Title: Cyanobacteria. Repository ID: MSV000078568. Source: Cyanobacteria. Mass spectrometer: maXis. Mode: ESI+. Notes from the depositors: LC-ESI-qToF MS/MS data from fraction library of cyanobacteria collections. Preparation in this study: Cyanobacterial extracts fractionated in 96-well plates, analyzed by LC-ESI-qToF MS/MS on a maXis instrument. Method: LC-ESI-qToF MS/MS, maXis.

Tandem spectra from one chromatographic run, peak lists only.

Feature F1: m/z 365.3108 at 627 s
m/z: 226.9518, 158.9659, 363.2243, 363.2356, 363.1963, 337.1393, 227.2622, 297.2455, 363.2505, 363.1646, 227.9615, 113.0927, 163.0720, 309.2337, 90.9757, 311.2956, 289.2939, 312.3002, 363.0691, 66.9045, 278.9060, 195.0939, 267.9781, 363.3228, 278.1789, 301.1926, 124.9415, 141.0114
height: 999, 695, 454, 442, 403, 269, 261, 249, 237, 229, 225, 205, 201, 194, 182, 182, 174, 174, 174, 170, 170, 166, 166, 166, 162, 158, 154, 154

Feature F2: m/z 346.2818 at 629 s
m/z: 178.0849, 164.0699, 147.0613, 206.1181, 152.0723, 312.2924, 146.0930, 283.8684, 344.2303, 160.0880, 248.1675, 248.2484, 174.9072, 178.1690, 165.0801, 222.1390, 269.1323, 122.0585, 146.0631, 302.9838, 194.1171, 202.1593, 189.1298, 273.0465, 242.2233, 330.1949, 136.0406, 166.0939
height: 999, 677, 650, 556, 543, 536, 530, 496, 456, 436, 416, 416, 375, 362, 355, 349, 342, 335, 335, 335, 329, 322, 315, 315, 308, 302, 288, 282

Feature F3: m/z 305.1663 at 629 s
m/z: 303.1084, 303.1351, 149.0220, 170.9724, 116.9050, 159.0752, 239.1092, 303.2851, 303.1806, 199.1636, 285.2343
height: 999, 563, 478, 457, 425, 425, 415, 404, 383, 372, 372

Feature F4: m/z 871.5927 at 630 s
m/z: 593.2723, 592.2670, 594.2815, 533.2596, 595.2783, 226.9514, 441.2941, 442.2957, 867.5600, 859.0609, 460.2120, 593.3765, 303.1990, 313.9928, 320.2385, 430.9272, 534.2610, 202.0541, 454.5213, 459.3565, 446.3177, 683.4027, 371.1758, 311.2561, 451.2697, 565.2909, 218.9211, 328.0358
height: 999, 538, 427, 289, 258, 156, 135, 131, 127, 122, 116, 112, 108, 106, 104, 103, 103, 101, 99, 99, 97, 97, 93, 91, 89, 89, 87, 87

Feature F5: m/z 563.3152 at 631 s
m/z: 226.9542, 447.2199, 561.3966, 435.2543, 362.9323, 461.2258, 430.9188, 535.3052, 158.9620, 529.3145, 561.3331, 436.2595, 561.2608, 534.2493, 536.2830, 536.3072, 433.2012, 535.2712, 419.2250, 308.2450, 408.2633, 221.0930, 363.0795, 355.1737, 341.8119, 259.1957, 465.2380, 517.2880
height: 999, 910, 833, 796, 713, 666, 619, 619, 484, 463, 453, 447, 447, 421, 421, 406, 354, 354, 349, 333, 323, 317, 302, 291, 281, 271, 260, 260

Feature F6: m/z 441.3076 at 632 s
m/z: 438.2346, 439.3197, 283.1915, 372.1599, 439.2390, 165.1720, 370.2456, 287.2367, 301.2166, 212.1052, 226.9532, 243.2490, 371.1457, 313.1830, 311.2848, 315.1662, 394.3161, 195.2022, 425.3149, 438.3362, 426.2985, 341.2059, 394.9089, 266.2449, 438.3020, 207.2082, 275.1114, 306.8893
height: 999, 595, 557, 519, 496, 488, 404, 396, 396, 389, 381, 366, 358, 351, 343, 336, 336, 328, 328, 320, 313, 305, 305, 297, 297, 290, 290, 290

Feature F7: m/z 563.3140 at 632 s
m/z: 535.2728, 435.2502, 517.2534, 362.9270, 433.2011, 535.3035, 561.3345, 534.2558, 536.2753, 158.9643, 434.2157, 561.4000, 447.2170, 294.9456, 226.9541, 173.0780, 263.1313, 461.2367, 560.5560, 151.0786, 508.2845, 433.2324, 472.3298, 237.1382, 319.7408, 362.9778, 139.0807, 247.1148
height: 999, 898, 891, 805, 754, 754, 711, 690, 661, 654, 639, 632, 582, 561, 546, 517, 467, 460, 431, 395, 395, 381, 381, 366, 366, 366, 359, 352

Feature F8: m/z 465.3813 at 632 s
m/z: 427.2655, 463.2794, 462.3426, 399.1803, 463.4780, 343.1490, 106.9519, 287.1558, 396.9357, 173.1356, 265.9593, 226.9480, 419.3206, 427.3270, 463.3741, 165.0723, 347.1740, 456.6920, 243.9415, 348.2980, 175.9558, 223.1094, 463.2316, 270.3139, 423.2643, 195.1244, 462.4672, 337.1756
height: 999, 991, 491, 467, 459, 442, 409, 409, 393, 385, 385, 377, 377, 377, 377, 368, 368, 368, 352, 344, 336, 336, 336, 328, 328, 319, 311, 303

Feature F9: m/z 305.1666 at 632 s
m/z: 303.1375, 238.9133, 256.2451, 154.0766, 187.1105, 303.2029, 207.1366, 258.1722, 150.0314, 223.1659
height: 999, 666, 666, 592, 506, 506, 493, 493, 469, 444

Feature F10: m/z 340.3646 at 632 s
m/z: 338.3492, 301.1476, 217.2029, 174.1134, 158.1556, 267.1644, 327.1829, 281.1130, 223.1332, 338.1882, 338.1443, 115.9647
height: 999, 853, 731, 634, 548, 548, 524, 500, 475, 475, 463, 427

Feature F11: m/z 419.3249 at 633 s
m/z: 149.0216, 348.2572, 149.0534, 260.0841, 226.9562, 129.9949, 351.1516, 417.1348, 400.8653, 417.2691, 150.0582, 235.1358, 362.2921, 150.0224, 265.9496, 127.1503, 282.9706, 399.1743, 196.1540, 340.3462, 401.2199, 416.3069, 164.1203, 397.2647, 141.0869, 301.2137, 378.3164, 349.1748
height: 999, 680, 585, 553, 532, 521, 521, 510, 478, 468, 457, 446, 446, 436, 436, 425, 425, 425, 415, 415, 415, 415, 404, 404, 393, 383, 383, 372

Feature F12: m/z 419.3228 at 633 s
m/z: 149.0229, 293.1720, 417.2771, 149.0461, 127.1479, 235.1265, 417.3479, 215.1466, 417.3055, 171.0841, 169.0424, 258.8534, 330.8889, 248.1698, 416.3510, 401.2835, 417.4100, 57.0678, 417.3787, 348.2567, 275.1641, 384.1974, 276.1748, 296.1863, 349.1800, 377.1989, 301.2234, 417.1266
height: 999, 264, 253, 226, 199, 195, 195, 191, 188, 180, 176, 176, 176, 172, 172, 165, 165, 161, 157, 153, 149, 149, 142, 138, 138, 138, 134, 119

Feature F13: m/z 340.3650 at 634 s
m/z: 249.2083, 300.2815, 270.1708, 249.7299, 327.1756, 270.9795, 271.1265, 301.1544, 338.3502, 338.1448, 109.0732, 131.0312, 279.2281, 326.1728, 257.1917
height: 999, 962, 924, 851, 851, 833, 795, 795, 795, 758, 703, 703, 703, 684, 648

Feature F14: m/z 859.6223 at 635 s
m/z: 441.2975, 442.2995, 226.9505, 443.3013, 315.1521, 219.1008, 651.8610, 466.3655
height: 999, 304, 110, 104, 53, 46, 44, 42

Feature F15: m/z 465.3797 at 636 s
m/z: 463.4735, 463.7772, 463.3008, 267.2493, 427.3061, 242.9237, 277.1647, 397.1820, 127.1486, 149.0285, 185.0997, 158.9624, 227.2054, 235.0690, 463.4122, 193.9759, 275.1579, 423.3345, 376.3577, 287.1461, 198.9561, 215.2520, 243.9421, 419.3257, 422.2955, 226.9514, 101.8924, 445.3815
height: 999, 309, 151, 141, 124, 120, 108, 106, 102, 102, 102, 100, 100, 100, 100, 97, 97, 97, 95, 93, 91, 91, 91, 91, 91, 89, 87, 87

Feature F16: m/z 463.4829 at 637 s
m/z: 149.0229, 127.1460, 419.3188, 268.2583, 461.3628, 267.2550, 243.9365, 461.3246, 421.3405, 267.2616, 226.9494, 264.1070, 293.1064, 417.3345, 418.2861, 284.3346, 449.3923, 127.0719, 461.2825, 394.2131, 420.3195, 166.1324, 288.2055, 214.2548, 381.1546, 394.9686, 297.1564
height: 999, 909, 853, 842, 831, 819, 696, 696, 673, 640, 629, 606, 595, 584, 584, 550, 550, 539, 539, 516, 516, 505, 505, 494, 494, 494, 483

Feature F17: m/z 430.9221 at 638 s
m/z: 226.9514, 429.3176, 158.9599, 311.2905, 415.2482, 388.2238, 177.1137, 227.0824, 141.1650, 229.8941, 390.2069, 312.2896, 398.4079, 273.0959, 399.3257, 428.3493, 127.1190, 429.2646, 147.1216, 227.9636, 368.0519, 417.2167, 428.2152, 428.3099, 294.9383, 293.2052, 345.1496, 348.1387
height: 999, 350, 189, 161, 161, 153, 144, 135, 125, 99, 99, 97, 97, 95, 95, 95, 92, 92, 90, 90, 86, 86, 86, 86, 82, 77, 77, 77

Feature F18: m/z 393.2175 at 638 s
m/z: 149.0205, 391.3198, 158.9711, 187.1460, 226.9535, 167.0345, 391.1988, 159.0828, 325.0600, 109.1024, 244.1064, 277.1679, 349.2718, 391.2152, 256.9528, 329.2484, 362.1788, 261.1217, 193.0846, 280.2067, 227.9466, 113.1329, 150.0218, 214.2548
height: 999, 840, 515, 371, 363, 356, 356, 348, 341, 333, 333, 333, 333, 333, 325, 325, 318, 310, 303, 303, 288, 280, 273, 273

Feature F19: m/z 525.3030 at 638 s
m/z: 522.5988, 388.8515, 442.2989, 265.9563, 272.2910, 184.8913, 115.0240, 523.4266, 523.2711, 184.9183, 150.1266, 296.3236, 489.5091, 287.1223, 159.1124, 458.3765, 233.1178, 459.3876, 175.0414, 177.1190, 316.2220, 523.3232, 140.1434, 173.0546, 245.0647, 270.3151, 254.2874, 269.1780
height: 999, 627, 608, 554, 545, 536, 527, 518, 500, 481, 472, 472, 472, 463, 454, 454, 445, 445, 436, 427, 427, 427, 418, 418, 418, 418, 409, 409

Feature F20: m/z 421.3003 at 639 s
m/z: 149.0241, 419.2664, 293.1640, 127.1505, 419.1422, 160.1131, 341.2683, 313.2182, 294.1834, 419.3012, 158.9647, 216.9179, 226.9424, 172.1710, 136.1100, 275.1636, 282.9471, 378.2661, 177.1241, 285.1500, 351.1590, 155.1056, 120.1188, 145.0943, 335.8945, 230.9205, 405.3708, 143.0693
height: 999, 384, 359, 295, 266, 261, 261, 251, 246, 246, 236, 231, 231, 221, 217, 212, 212, 212, 207, 207, 207, 202, 197, 197, 197, 187, 187, 182

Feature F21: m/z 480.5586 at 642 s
m/z: 441.2956, 442.2999, 443.2960, 414.2714, 153.0904, 200.0489, 158.9673, 180.0966, 235.1205, 413.2654, 186.0643, 338.1590, 413.2193, 435.3872, 471.3229, 189.0175, 256.2993, 345.9074, 472.2682, 466.3595, 477.3097, 187.0860, 237.9845, 390.0298, 405.2508, 432.9167, 477.4877, 241.2642
height: 999, 253, 101, 72, 62, 58, 57, 57, 53, 53, 52, 52, 52, 51, 51, 50, 50, 50, 49, 47, 45, 44, 44, 44, 43, 43, 43, 42

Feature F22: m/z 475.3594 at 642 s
m/z: 473.1041, 139.0461, 473.3433, 473.2878, 172.1150, 457.3408, 268.9577, 294.2299, 295.2326, 456.3095, 441.7742, 289.0908, 293.2118, 305.2317, 177.1136, 205.1600, 316.2500, 136.0590, 140.0538, 324.2496, 457.3810, 296.2343, 305.2964, 390.3284, 205.1173, 116.0554, 217.9512, 281.9208
height: 999, 633, 334, 299, 279, 239, 231, 227, 223, 219, 199, 195, 191, 187, 183, 183, 183, 179, 179, 179, 179, 175, 175, 175, 171, 167, 167, 167

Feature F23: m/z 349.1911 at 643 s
m/z: 347.1702, 347.2557, 151.0664, 347.1332, 331.2728, 200.1614, 197.2002, 218.1761, 347.2133, 347.3260, 249.1895, 105.0002, 232.9809, 347.0406, 309.2173, 281.2531, 147.1094
height: 999, 754, 518, 509, 472, 454, 409, 400, 400, 390, 363, 354, 354, 354, 345, 336, 327

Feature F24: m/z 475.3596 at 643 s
m/z: 473.1016, 473.3526, 294.2285, 389.2006, 172.1164, 293.2287, 472.4968, 149.0242, 200.9530, 52.0163, 458.3344, 337.1494, 438.3268, 364.3548, 182.1045, 151.1128, 411.3408, 473.2772, 457.3391, 243.2365, 243.1652, 472.1513, 473.4859, 167.0283, 438.2352, 472.4539, 117.0555, 221.0696
height: 999, 611, 506, 429, 365, 365, 360, 333, 315, 306, 287, 283, 260, 255, 233, 223, 214, 214, 205, 201, 196, 196, 196, 187, 187, 187, 183, 183

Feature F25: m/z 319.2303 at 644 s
m/z: 317.1220, 214.1294, 245.0706, 184.9018, 296.1110, 91.0497, 199.1297, 265.2524, 183.1180, 197.8516, 142.1261, 269.1450, 185.8878, 317.2086, 317.0854, 160.1357, 181.9542
height: 999, 510, 479, 459, 459, 449, 449, 440, 430, 430, 410, 410, 400, 400, 370, 360, 360

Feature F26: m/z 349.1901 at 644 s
m/z: 347.2550, 142.1237, 311.2215, 326.1653, 347.1289, 217.1384, 346.3070, 279.1849, 281.9107, 183.1073, 200.9530, 347.0849
height: 999, 255, 234, 234, 234, 228, 218, 202, 191, 186, 186, 186

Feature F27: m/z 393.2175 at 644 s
m/z: 391.2778, 226.9577, 157.0815, 305.1620, 311.1548, 391.2029, 158.9647, 256.9621, 281.1062, 350.1996, 140.1008, 149.0229, 391.3154, 215.0065
height: 999, 869, 811, 739, 710, 666, 608, 594, 579, 579, 550, 536, 536, 521

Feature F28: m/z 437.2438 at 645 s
m/z: 435.3348, 435.4435, 411.3451, 393.2386, 207.0995, 409.3463, 245.0677, 243.9260, 355.1745, 371.1700, 188.1406, 282.9641, 379.1877, 292.1126, 301.9665, 369.2664, 242.2766, 149.0251, 151.0885, 167.0387, 405.8880, 129.9904, 167.0104, 371.2149, 263.2411, 289.1044, 300.9716, 253.8750
height: 999, 768, 756, 658, 646, 646, 634, 597, 597, 597, 585, 585, 585, 573, 573, 536, 524, 512, 512, 512, 512, 500, 500, 487, 475, 475, 475, 463

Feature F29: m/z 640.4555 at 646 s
m/z: 637.3785, 505.2580, 297.2438, 281.2476, 259.1310, 226.9507, 437.8733, 638.3367, 555.3659, 121.0977, 387.2195, 638.5574, 209.1660, 235.1328, 367.2256, 463.4300, 219.1483, 294.1563, 607.3957, 623.6712, 626.4068, 463.8455, 637.4164, 235.0688, 285.2678, 305.1484, 354.2566, 371.2916
height: 999, 987, 951, 927, 854, 818, 806, 794, 758, 746, 734, 710, 698, 698, 686, 674, 650, 638, 638, 638, 614, 602, 602, 578, 578, 578, 578, 578

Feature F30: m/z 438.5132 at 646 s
m/z: 315.1586, 435.4559, 121.0977, 233.9111, 373.2376, 265.0907, 185.8853, 135.0076, 371.1642, 161.1318, 123.1158, 214.2460, 236.2109, 273.0596, 369.2664, 370.2764, 169.0994, 352.1478, 373.1493, 233.1177, 409.0162, 191.9941, 280.2099, 436.3469, 315.1084, 435.2690
height: 999, 674, 651, 628, 558, 546, 523, 500, 488, 476, 465, 465, 465, 453, 453, 453, 441, 441, 441, 430, 430, 418, 418, 418, 407, 360

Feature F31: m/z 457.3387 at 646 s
m/z: 454.4971, 455.5003, 455.2916, 175.0158, 377.3098, 255.2876, 184.8881, 241.2798, 265.9627, 454.2805, 251.1657, 204.9607, 231.0779, 315.1791, 414.2694, 438.4105, 302.1393, 415.3007, 109.0982, 226.2586, 239.1492, 320.8732, 189.0094, 259.1706, 325.0598, 387.3080, 231.2473, 436.4882
height: 999, 428, 290, 198, 166, 149, 146, 146, 146, 144, 141, 138, 129, 123, 123, 123, 121, 121, 118, 118, 118, 118, 115, 115, 115, 115, 112, 112

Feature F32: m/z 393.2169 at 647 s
m/z: 197.9805, 149.0276, 301.1477, 167.0306, 133.0797, 391.3085, 204.0475, 321.1584, 226.9564, 390.3677, 232.1709, 307.0663, 391.1963, 391.2449, 147.0902, 314.1839, 158.9571
height: 999, 981, 964, 874, 856, 839, 803, 785, 749, 732, 714, 696, 696, 660, 642, 642, 571

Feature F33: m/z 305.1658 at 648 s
m/z: 303.0972, 148.9294, 175.1384, 174.9568, 291.0488, 166.9793, 151.0931, 133.0978, 207.1392, 303.1544
height: 999, 625, 531, 489, 468, 458, 416, 375, 375, 312

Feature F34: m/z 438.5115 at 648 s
m/z: 206.1926, 298.3538, 232.9762, 240.2329, 330.1761, 265.2522, 352.3862, 370.2809, 286.3166, 315.1361, 436.2837, 125.0969, 435.3700, 171.0605, 436.4398, 214.2544, 435.4198, 435.4572, 235.0012, 315.1592, 371.1497, 351.1586, 369.2937, 203.9278
height: 999, 980, 961, 922, 922, 884, 884, 884, 846, 846, 846, 806, 806, 787, 787, 768, 768, 768, 749, 749, 749, 691, 691, 672

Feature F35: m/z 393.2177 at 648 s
m/z: 149.0225, 158.9637, 391.2010, 259.9169, 168.9543, 337.1386, 306.9053, 107.9623, 245.1482, 261.1371, 390.2728, 293.1637, 157.0914, 120.9859, 303.0316, 349.3082, 336.1750, 391.3243, 391.2443
height: 999, 602, 580, 570, 548, 537, 516, 494, 451, 440, 440, 430, 419, 387, 387, 387, 376, 322, 311

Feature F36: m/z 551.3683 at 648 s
m/z: 176.9386, 408.4821, 549.5144, 383.1683, 549.4027, 277.2434, 484.4418, 245.1210, 505.2225, 549.4335, 287.1526, 306.2400, 188.1076, 239.1149, 272.3002, 303.1321, 132.1562, 175.1095, 243.9380, 548.5276, 298.3389, 548.4472, 506.3152, 506.5963, 189.1431, 213.0185, 229.0527, 269.2524
height: 999, 966, 934, 868, 868, 852, 852, 835, 835, 835, 819, 819, 770, 770, 770, 770, 753, 737, 737, 737, 721, 721, 704, 704, 688, 688, 688, 688

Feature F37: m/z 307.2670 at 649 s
m/z: 305.1611, 162.1357
height: 999, 45

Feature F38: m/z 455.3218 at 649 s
m/z: 413.2717, 175.0174, 414.2660, 230.2473, 231.2469, 415.2699, 452.4753, 259.1254, 184.8855, 265.9591, 367.4103, 409.3336, 209.1542, 227.2648, 453.5000, 290.1061, 439.4101, 453.1611, 453.2204, 453.2698, 255.2840, 318.9832, 322.8536, 413.3644, 226.2505, 453.3433, 438.3182, 452.2934
height: 999, 480, 396, 374, 374, 368, 262, 251, 246, 246, 246, 229, 223, 223, 223, 218, 218, 218, 218, 218, 212, 212, 212, 212, 206, 206, 201, 201

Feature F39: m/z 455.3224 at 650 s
m/z: 414.2685, 413.2721, 175.0159, 453.2546, 453.3304, 453.4652, 320.8628, 453.2183, 438.3192, 452.3004, 194.0978, 255.2932, 259.1324, 211.1330, 254.3033, 289.0956, 385.2336, 325.3615, 338.3790, 395.1620, 144.1471, 216.0934, 310.3522, 362.1790, 373.4417, 415.2767, 170.1152, 184.8886
height: 999, 727, 623, 538, 435, 389, 370, 370, 357, 331, 324, 324, 324, 311, 311, 311, 298, 292, 292, 292, 285, 279, 279, 279, 279, 279, 272, 272

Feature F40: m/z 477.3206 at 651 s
m/z: 475.3576, 459.2769, 116.0612, 262.1129, 311.2360, 337.1631, 221.1410, 290.2491, 341.1660, 281.2621, 474.8044, 139.0762, 199.0678, 475.0926, 475.3147, 391.3436, 135.0031, 392.3202, 474.3160, 273.1847, 278.2388, 303.0879, 475.4692, 475.2797, 93.0674, 193.1206, 269.1128, 407.0916
height: 999, 586, 528, 520, 454, 429, 421, 413, 413, 396, 396, 388, 380, 380, 380, 371, 363, 363, 363, 355, 355, 347, 347, 338, 330, 330, 330, 330

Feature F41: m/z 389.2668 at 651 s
m/z: 374.2318, 359.2117, 360.2129, 375.2277, 319.2248, 317.1957, 375.0812, 331.1609, 358.2333, 372.2470, 161.0940, 371.2650, 149.0269, 298.1759, 349.2658, 107.0755, 113.1351, 338.2253, 243.9387, 308.1377, 167.0337, 375.3640, 333.2859, 360.2997, 387.2394, 347.2193, 301.1203, 387.1897
height: 999, 601, 564, 449, 376, 355, 355, 340, 340, 340, 333, 333, 326, 326, 326, 318, 318, 311, 304, 304, 297, 297, 290, 282, 282, 275, 261, 239

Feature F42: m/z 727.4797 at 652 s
m/z: 685.4301, 373.1883, 687.4340, 226.9520, 263.0835, 252.8969, 243.1162, 491.3425, 686.4402, 392.9001, 724.5306, 452.9340, 209.1002, 681.4981, 266.8854, 420.8947, 640.9559, 347.2785, 657.3663, 282.0483, 675.4662, 341.3096, 122.9880, 244.9249, 447.9054, 134.9963, 305.2601, 381.8701
height: 999, 741, 717, 705, 670, 658, 646, 635, 635, 623, 623, 611, 588, 576, 564, 564, 552, 541, 541, 529, 529, 517, 506, 506, 506, 494, 494, 494

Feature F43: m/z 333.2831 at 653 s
m/z: 331.2046, 197.9785, 240.2713, 331.1331, 212.2336, 164.9785, 299.0432, 258.8643, 128.9586, 181.0304, 287.1671, 318.8855, 199.8247, 265.9600, 129.9883, 199.1531, 176.1123, 232.1536, 308.3761
height: 999, 661, 496, 413, 365, 358, 344, 338, 303, 303, 296, 296, 269, 269, 262, 255, 248, 241, 241

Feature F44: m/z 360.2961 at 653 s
m/z: 332.2585, 333.2599, 158.9636, 226.9503, 146.0592, 273.1231, 358.2220, 358.2651, 109.1049, 342.1967, 137.0494, 162.0504, 229.1142, 138.0538, 206.1290, 222.1160, 132.0821, 262.1813, 190.0783, 192.1032, 249.0712, 249.1560, 160.0843, 164.0697, 155.0319, 163.0625, 319.2243, 189.1113
height: 999, 272, 253, 193, 170, 159, 159, 159, 119, 117, 111, 111, 103, 101, 98, 92, 90, 90, 88, 86, 86, 86, 84, 84, 82, 82, 82, 80

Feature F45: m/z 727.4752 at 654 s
m/z: 685.4260, 184.8919, 383.2483, 511.9147, 686.4568, 417.3441, 255.1455, 159.0783, 725.4560, 322.1622, 725.5801, 305.2504, 314.3120, 517.3530, 259.1652, 203.0010, 413.2784, 724.6096, 203.0690, 243.9549, 252.8753, 294.9427, 310.2095, 317.9554, 430.9504, 723.4778, 723.5231, 200.9555
height: 999, 480, 427, 401, 401, 388, 375, 368, 368, 362, 362, 342, 335, 335, 329, 322, 322, 315, 309, 309, 302, 302, 302, 302, 302, 302, 302, 296

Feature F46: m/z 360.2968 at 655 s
m/z: 360.2921, 332.2599, 226.9526, 333.2628, 158.9640, 164.0716, 358.2240, 150.0551, 262.1773, 178.0869, 192.1005, 238.1372, 159.9729, 206.1188, 170.0976, 166.0894, 355.2548, 118.0632, 223.1283, 335.2693, 107.0759, 190.0879, 227.0023, 193.1096, 158.9963, 251.1227, 203.1116, 221.1388
height: 999, 227, 82, 70, 65, 44, 39, 31, 28, 22, 21, 18, 18, 18, 17, 16, 16, 15, 15, 15, 15, 15, 15, 15, 15, 15, 14, 14

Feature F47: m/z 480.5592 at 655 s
m/z: 441.2994, 480.5526, 442.3037, 174.9447, 228.2750, 243.2471, 311.7111, 434.3438, 465.2582, 127.0007, 215.1798, 413.2859, 406.4390, 313.2726, 382.0693, 405.9138, 415.3471, 439.3454, 442.2363, 238.2496, 442.1778, 231.0910, 379.3095, 439.8507, 443.3624, 185.0408, 226.2446, 463.4105
height: 999, 959, 157, 94, 93, 93, 91, 85, 82, 74, 70, 69, 67, 66, 66, 66, 66, 66, 62, 61, 61, 59, 59, 59, 59, 58, 58, 58

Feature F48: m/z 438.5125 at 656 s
m/z: 435.3075, 436.3094, 214.2503, 436.4381, 238.8016, 399.2141, 226.9533, 270.3136, 327.9896, 201.0321, 217.1912, 287.1120, 420.4858, 401.2638, 209.1170, 300.9638, 186.2217, 318.1776, 242.9947, 189.0148, 373.2068, 420.3797, 184.8884, 228.1026, 134.9960, 233.1540, 151.1080, 242.3019
height: 999, 896, 531, 482, 427, 413, 406, 372, 352, 338, 324, 324, 317, 310, 303, 303, 296, 296, 289, 276, 276, 276, 269, 269, 262, 262, 255, 255

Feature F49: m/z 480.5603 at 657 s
m/z: 441.2998, 442.2969, 295.2080, 477.3081, 477.3749, 135.0746, 168.0764, 414.2610, 226.9528, 96.0893, 478.2998, 142.1618, 477.4855, 185.2159, 249.1524, 253.1242, 247.1587, 478.3708, 371.2570, 149.0243, 248.1605, 228.2543, 243.2429, 332.1968, 463.2885, 465.2475, 443.3234, 286.3103
height: 999, 512, 151, 151, 146, 141, 141, 141, 138, 128, 128, 123, 120, 118, 118, 113, 110, 110, 105, 103, 103, 100, 100, 100, 100, 98, 95, 93

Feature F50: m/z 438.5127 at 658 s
m/z: 436.3094, 435.3047, 371.1574, 242.2810, 232.9791, 160.0210, 353.7881, 183.1395, 179.1047, 214.2564, 223.1330, 248.2229, 357.1639, 300.9621, 311.1897, 408.8869, 436.0471, 186.2215, 166.1218, 174.0135, 210.9563, 215.2515, 370.2988, 113.1285, 152.1391, 369.1818, 435.4494, 165.0159
height: 999, 628, 290, 261, 228, 208, 192, 188, 184, 184, 184, 180, 180, 175, 175, 175, 175, 171, 167, 167, 167, 167, 167, 163, 163, 163, 163, 159

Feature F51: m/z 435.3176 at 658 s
m/z: 433.3779, 415.3688, 214.2560, 158.9646, 373.3220, 345.3189, 149.1109, 142.1735, 278.2644, 201.1372, 416.3736, 149.0460, 228.9496, 264.2714, 433.2076, 416.2624, 389.3107, 290.1095, 186.1265, 300.9850, 317.3084, 167.0341, 161.1038, 292.2827, 367.2845, 291.2877, 207.1837, 346.3216
height: 999, 254, 177, 175, 175, 173, 161, 159, 147, 140, 140, 134, 120, 116, 114, 112, 108, 106, 104, 104, 104, 102, 98, 98, 98, 96, 94, 94
